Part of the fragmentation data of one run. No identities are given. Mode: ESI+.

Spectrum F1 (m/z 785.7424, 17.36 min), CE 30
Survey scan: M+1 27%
88.0756 | 12; 88.1120 | 999; 89.1152 | 109; 184.0732 | 124.

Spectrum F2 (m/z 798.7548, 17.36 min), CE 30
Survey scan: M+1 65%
95.0851 | 29; 102.1276 | 399; 184.0731 | 47; 208.9639 | 22; 238.2534 | 197; 239.2565 | 159; 240.2592 | 47; 250.2233 | 18; 250.2527 | 999; 251.2562 | 961; 251.2906 | 33; 252.2596 | 234; 253.2700 | 24; 268.2627 | 52; 269.2668 | 63; 270.2712 | 29; 407.6729 | 20; 500.4947 | 23; 541.5759 | 19; 605.6095 | 41; 606.6159 | 74; 616.6029 | 41; 617.6108 | 122; 618.6094 | 331; 619.6192 | 35; 620.6265 | 138; 635.6116 | 21; 636.6137 | 55; 785.1958 | 21.

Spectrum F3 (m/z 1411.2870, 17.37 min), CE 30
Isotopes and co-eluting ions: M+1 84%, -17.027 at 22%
173.0805 | 999; 236.6586 | 442; 561.7320 | 440.

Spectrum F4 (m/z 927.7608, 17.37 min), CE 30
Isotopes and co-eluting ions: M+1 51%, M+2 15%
144.0656 | 999; 227.8252 | 720; 252.2986 | 639; 439.4554 | 752; 848.5384 | 729; 891.5517 | 683.

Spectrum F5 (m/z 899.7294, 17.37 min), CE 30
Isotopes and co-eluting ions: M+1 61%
93.9964 | 436; 110.1164 | 437; 144.0665 | 999; 151.0524 | 501.

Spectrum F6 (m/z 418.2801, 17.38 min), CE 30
68.8629 | 416; 73.6139 | 395; 74.0963 | 410; 87.2796 | 368; 88.1121 | 999; 97.0652 | 531; 175.4859 | 377; 207.3385 | 402.

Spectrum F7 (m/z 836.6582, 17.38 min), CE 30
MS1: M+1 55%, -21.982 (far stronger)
92.9627 | 56; 93.0738 | 7; 184.0729 | 22; 470.3035 | 5; 836.6580 | 999.

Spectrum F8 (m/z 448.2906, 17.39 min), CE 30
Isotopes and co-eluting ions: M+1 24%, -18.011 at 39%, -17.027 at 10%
59.0602 | 184; 88.1120 | 999; 426.8813 | 150.

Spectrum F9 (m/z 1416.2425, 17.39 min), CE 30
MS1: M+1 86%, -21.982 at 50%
184.0737 | 591; 236.8494 | 183; 300.9011 | 205; 347.0215 | 178; 686.7066 | 198; 719.6169 | 999; 720.6135 | 533.

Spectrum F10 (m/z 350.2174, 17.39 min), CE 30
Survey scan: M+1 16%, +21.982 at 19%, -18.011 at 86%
73.7059 | 804; 76.2366 | 999; 108.4004 | 852; 319.6268 | 832.

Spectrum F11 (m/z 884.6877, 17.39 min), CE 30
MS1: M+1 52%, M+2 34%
118.0579 | 145; 254.1217 | 177; 329.6581 | 160; 794.6071 | 999.

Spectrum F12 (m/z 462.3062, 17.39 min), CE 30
59.0606 | 615; 88.1121 | 999; 99.0441 | 384; 102.1275 | 582; 246.2768 | 375; 247.9398 | 346.

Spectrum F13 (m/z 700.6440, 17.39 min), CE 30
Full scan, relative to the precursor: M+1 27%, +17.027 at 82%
107.0650 | 352; 113.0596 | 999; 192.9000 | 357; 332.7063 | 378; 373.7833 | 325.

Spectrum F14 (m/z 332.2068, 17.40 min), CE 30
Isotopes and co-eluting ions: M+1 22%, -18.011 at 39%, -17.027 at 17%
93.7664 | 675; 169.0855 | 999; 173.3743 | 617; 185.5413 | 660; 318.3897 | 586.

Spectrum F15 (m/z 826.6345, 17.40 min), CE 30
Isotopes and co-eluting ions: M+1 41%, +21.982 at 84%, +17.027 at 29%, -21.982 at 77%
100.1908 | 478; 102.1273 | 643; 184.0741 | 999; 361.9026 | 514.

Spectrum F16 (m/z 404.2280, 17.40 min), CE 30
59.0606 | 279; 71.0057 | 261; 88.1122 | 999; 212.1228 | 275; 314.2015 | 268.

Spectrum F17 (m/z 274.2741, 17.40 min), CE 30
149.4072 | 112; 181.7492 | 141; 239.1276 | 220; 274.2746 | 999.

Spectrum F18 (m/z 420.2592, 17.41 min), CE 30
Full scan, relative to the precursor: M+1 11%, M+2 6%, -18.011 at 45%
103.9521 | 906; 390.4386 | 979; 401.8412 | 999.

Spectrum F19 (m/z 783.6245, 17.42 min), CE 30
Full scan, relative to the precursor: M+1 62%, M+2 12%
86.8342 | 284; 88.1122 | 825; 106.8961 | 300; 112.6080 | 330; 130.3647 | 313; 184.0737 | 999.

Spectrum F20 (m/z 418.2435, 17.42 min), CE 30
59.0606 | 408; 60.0017 | 384; 88.1121 | 999; 101.0423 | 465; 180.8331 | 411; 184.9563 | 452; 203.0474 | 448.

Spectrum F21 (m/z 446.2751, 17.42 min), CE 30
54.5029 | 260; 59.0605 | 310; 88.1119 | 999; 102.1285 | 315; 121.6521 | 222; 250.4622 | 225; 266.4174 | 266; 383.5088 | 252.

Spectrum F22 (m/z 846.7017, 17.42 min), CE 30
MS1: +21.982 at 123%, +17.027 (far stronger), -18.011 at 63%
102.1276 | 547; 184.0741 | 999; 210.0853 | 313; 666.6404 | 330.

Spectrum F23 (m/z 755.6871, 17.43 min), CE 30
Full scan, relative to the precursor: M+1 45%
113.0597 | 769; 169.8292 | 731; 177.0980 | 688; 209.8097 | 721; 265.7905 | 800; 597.8990 | 999; 633.9396 | 908.

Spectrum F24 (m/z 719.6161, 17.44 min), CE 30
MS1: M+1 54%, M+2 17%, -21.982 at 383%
79.9574 | 46; 314.2772 | 31; 719.6165 | 999.

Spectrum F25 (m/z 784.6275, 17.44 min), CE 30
88.1120 | 999; 97.9144 | 108; 107.1153 | 98; 184.0738 | 422; 223.9082 | 118; 278.2395 | 112; 490.8332 | 110.

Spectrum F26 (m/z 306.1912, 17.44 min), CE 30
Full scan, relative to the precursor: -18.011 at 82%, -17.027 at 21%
50.9991 | 814; 53.0315 | 757; 202.8205 | 831; 205.8682 | 999.

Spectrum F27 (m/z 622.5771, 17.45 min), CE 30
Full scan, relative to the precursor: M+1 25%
241.0576 | 244; 266.2484 | 999; 303.7655 | 268; 488.5771 | 265.

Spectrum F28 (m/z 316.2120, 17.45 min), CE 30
188.4572 | 764; 229.6294 | 857; 231.6508 | 823; 303.5042 | 908; 316.2137 | 999.

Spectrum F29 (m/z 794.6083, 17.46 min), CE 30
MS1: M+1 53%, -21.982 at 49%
132.1383 | 231; 151.8164 | 122; 184.0735 | 335; 213.8544 | 125; 216.8614 | 113; 250.2534 | 166; 670.6124 | 676; 794.6050 | 999.

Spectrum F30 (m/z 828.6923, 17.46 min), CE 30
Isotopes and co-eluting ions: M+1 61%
109.0990 | 210; 168.1252 | 210; 176.0896 | 201; 184.0735 | 999; 441.2450 | 208; 701.9305 | 214; 814.8471 | 278.

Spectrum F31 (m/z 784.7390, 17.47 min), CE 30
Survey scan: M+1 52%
88.1119 | 999; 102.8958 | 51; 125.0992 | 38; 184.0735 | 174.

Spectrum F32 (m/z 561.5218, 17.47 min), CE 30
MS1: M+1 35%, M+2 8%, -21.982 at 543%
88.1122 | 364; 130.0592 | 157; 396.2985 | 164; 561.5173 | 999.

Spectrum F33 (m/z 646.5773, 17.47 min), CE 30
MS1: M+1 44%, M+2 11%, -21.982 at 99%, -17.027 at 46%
148.9375 | 244; 184.0735 | 306; 359.1888 | 265; 646.5757 | 999.

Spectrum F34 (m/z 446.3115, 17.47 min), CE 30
52.5541 | 334; 83.3380 | 326; 88.1122 | 999; 91.7928 | 395; 102.1278 | 902; 316.4683 | 307; 415.2491 | 308.

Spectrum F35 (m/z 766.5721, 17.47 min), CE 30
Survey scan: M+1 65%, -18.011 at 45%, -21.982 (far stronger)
86.0795 | 391; 95.0859 | 400; 102.1281 | 999; 104.1076 | 365; 120.9658 | 668; 164.0084 | 916; 184.0738 | 639; 475.3543 | 381; 478.5382 | 369; 603.5646 | 376; 723.5262 | 730; 766.5775 | 654.

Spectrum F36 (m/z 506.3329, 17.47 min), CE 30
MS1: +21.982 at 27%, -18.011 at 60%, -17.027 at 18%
75.1003 | 222; 88.1119 | 999; 136.2242 | 240; 361.9862 | 224.

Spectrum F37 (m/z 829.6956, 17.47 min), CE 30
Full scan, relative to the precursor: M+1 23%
96.3318 | 15; 114.2757 | 16; 177.8306 | 15; 184.0732 | 999; 411.6454 | 14; 574.9495 | 19.

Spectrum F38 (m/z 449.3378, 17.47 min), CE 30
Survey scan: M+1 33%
59.0603 | 999; 88.1116 | 110; 91.2235 | 120; 94.5459 | 106; 320.1832 | 108.

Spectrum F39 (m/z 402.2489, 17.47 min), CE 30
59.0605 | 401; 74.0961 | 349; 88.1119 | 999; 102.1274 | 409; 327.0886 | 323.

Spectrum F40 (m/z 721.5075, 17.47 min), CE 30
161.0613 | 924; 168.1805 | 861; 264.1305 | 878; 334.2200 | 955; 397.3316 | 861; 705.5376 | 999.

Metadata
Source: Caenorhabditis elegans
MS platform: Thermo Orbitrap ID-X Tribrid
Method: positive mode lipidomics, C18
Medium: NGM plates with OP50, 51 mM NaCl
Material: whole worms (day 1 adults)
Genotype: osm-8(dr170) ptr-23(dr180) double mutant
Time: day 1 adult
This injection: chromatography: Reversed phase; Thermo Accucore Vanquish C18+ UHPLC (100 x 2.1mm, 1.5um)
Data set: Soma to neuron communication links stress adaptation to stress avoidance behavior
